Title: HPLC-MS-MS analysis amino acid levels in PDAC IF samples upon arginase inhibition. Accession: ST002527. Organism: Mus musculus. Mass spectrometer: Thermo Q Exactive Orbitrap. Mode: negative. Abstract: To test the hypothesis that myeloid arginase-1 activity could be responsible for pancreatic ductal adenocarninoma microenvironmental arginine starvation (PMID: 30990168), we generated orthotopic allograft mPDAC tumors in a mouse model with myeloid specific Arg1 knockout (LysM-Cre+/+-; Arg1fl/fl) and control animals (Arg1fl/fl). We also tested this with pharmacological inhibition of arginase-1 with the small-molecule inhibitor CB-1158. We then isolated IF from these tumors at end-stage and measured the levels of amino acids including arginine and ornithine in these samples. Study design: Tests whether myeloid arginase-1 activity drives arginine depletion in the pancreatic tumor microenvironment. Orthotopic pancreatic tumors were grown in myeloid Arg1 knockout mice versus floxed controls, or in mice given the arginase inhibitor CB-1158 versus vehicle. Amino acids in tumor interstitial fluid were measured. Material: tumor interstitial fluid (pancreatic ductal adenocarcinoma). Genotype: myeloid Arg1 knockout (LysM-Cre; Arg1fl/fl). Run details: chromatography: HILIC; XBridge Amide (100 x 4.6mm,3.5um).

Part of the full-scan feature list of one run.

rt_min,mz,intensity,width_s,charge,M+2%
10.29,428.0685,6.8e4,10,-,-
10.29,215.0147,5.7e4,14,-,-
10.29,281.0517,5.3e4,9,-,-
10.29,257.0154,3.8e4,9,-,-
10.29,76.9701,3.5e4,14,-,-
10.29,121.0822,2.6e4,37,-,-
10.32,141.3677,3.6e5,6,-,-
10.32,89.0218,1.8e5,9,-,-
10.32,163.0736,1.7e5,13,-,-
10.32,89.2001,7.6e4,4,-,-
10.32,233.0302,5.9e4,12,-,-
10.32,197.9939,3.9e4,6,-,-
10.32,344.9585,2.9e4,16,-,-
10.32,88.6340,2.2e4,13,-,-
10.34,324.0832,1.2e5,34,-,-
10.34,190.0356,6.2e4,7,-,-
10.34,156.9841,4.5e4,22,-,-
10.34,113.0551,3.9e4,104,-,-
10.34,88.8496,3.9e4,23,-,-
10.34,319.9921,3.1e4,10,-,-
10.34,108.0424,2.8e4,45,-,-
10.34,254.9609,2.3e4,25,-,-
10.36,133.0143,6.7e5,6,-,-
10.36,140.9730,4.7e5,14,-,-
10.36,146.9658,3.9e5,9,-,-
10.36,119.9470,2.2e5,12,-,-
10.36,174.0019,1.9e5,6,-,-
10.36,154.0623,1.7e5,13,-,-
10.36,135.0300,9.2e4,7,-,-
10.36,121.9439,6.5e4,15,-,-
10.36,171.0066,6.3e4,62,-,-
10.36,137.0247,3.9e4,20,-,-
10.36,125.8997,3.2e4,13,-,-
10.36,124.0075,2.6e4,15,-,-
10.36,127.8974,2.3e4,39,-,-
10.36,376.9635,1.8e4,15,-,-
10.36,60.0297,1.5e4,94,-,-
10.39,83.0254,4.8e5,13,-,-
10.39,208.9859,2.5e5,72,1,35
10.39,173.0092,1.7e5,101,-,-
10.39,175.0012,9.1e4,15,-,-
10.39,293.0284,7.1e4,9,-,-
10.39,114.9363,6.0e4,31,-,-
10.39,226.0124,4.4e4,6,-,-
10.39,74.9621,3.5e4,19,-,-
10.39,233.1546,2.1e4,87,-,-
10.39,127.9989,1.7e4,42,-,-
10.41,160.9114,2.5e5,104,-,-
10.41,158.9119,2.4e5,164,-,-
10.41,174.9538,1.2e5,10,-,-
10.41,115.0594,6.8e4,175,-,-
10.41,169.8777,6.3e4,34,-,-
10.41,198.9903,4.6e4,9,-,-
10.41,125.9002,3.7e4,39,-,-
10.41,156.0671,3.5e4,13,-,-
10.41,158.9392,3.4e4,7,-,-
10.41,171.8744,3.3e4,7,-,-
10.41,398.0320,1.9e4,28,-,-
10.41,113.0357,1.9e4,35,-,-
10.41,268.9012,1.9e4,38,-,-
10.41,162.0493,1.7e4,13,-,-
10.41,99.0198,1.4e4,30,-,-
10.44,132.9530,1.4e5,7,-,-
10.44,167.8777,9.6e4,31,-,-
10.44,212.9265,8.5e4,6,-,-
10.44,134.9491,4.8e4,12,-,-
10.44,124.9994,4.0e4,25,-,-
10.44,101.9807,3.8e4,10,-,-
10.44,119.0305,2.7e4,25,-,-
10.44,112.9880,1.9e4,77,-,-
10.46,197.9704,3.4e4,31,-,-
10.46,121.0138,2.4e4,16,-,-
10.49,74.0249,5.7e5,27,-,-
10.49,78.9593,2.3e5,12,-,-
10.49,89.0022,1.1e5,18,-,-
10.49,262.9550,3.1e4,23,-,-
10.49,128.0529,2.3e4,97,-,-
10.49,253.0929,2.1e4,94,-,-
10.49,294.9604,1.5e4,10,-,-
10.49,60.0046,1.3e4,22,-,-
10.51,110.0723,4.6e4,19,-,-
10.51,140.8432,2.9e4,10,-,-
10.51,229.0118,2.4e4,53,-,-
10.51,276.9496,1.6e4,19,-,-
10.53,89.0151,7.7e4,13,-,-
10.53,74.0329,1.5e4,13,-,-
10.53,158.0613,1.4e4,9,-,-
10.56,111.0200,4.5e5,49,-,-
10.56,237.9888,5.9e4,60,-,-
10.56,422.0603,2.0e4,50,-,-
10.56,298.9323,2.0e4,64,-,-
10.56,217.9891,1.9e4,38,-,-
10.61,133.0089,3.0e4,15,-,-
10.61,100.0404,1.8e4,88,-,-
10.61,362.0392,1.6e4,16,-,-
10.63,135.0299,6.3e4,18,-,-
10.63,228.0643,4.4e4,68,-,-
10.63,136.1013,2.5e4,22,-,-
10.63,444.0421,1.6e4,37,-,-
10.63,144.0017,1.3e4,9,-,-
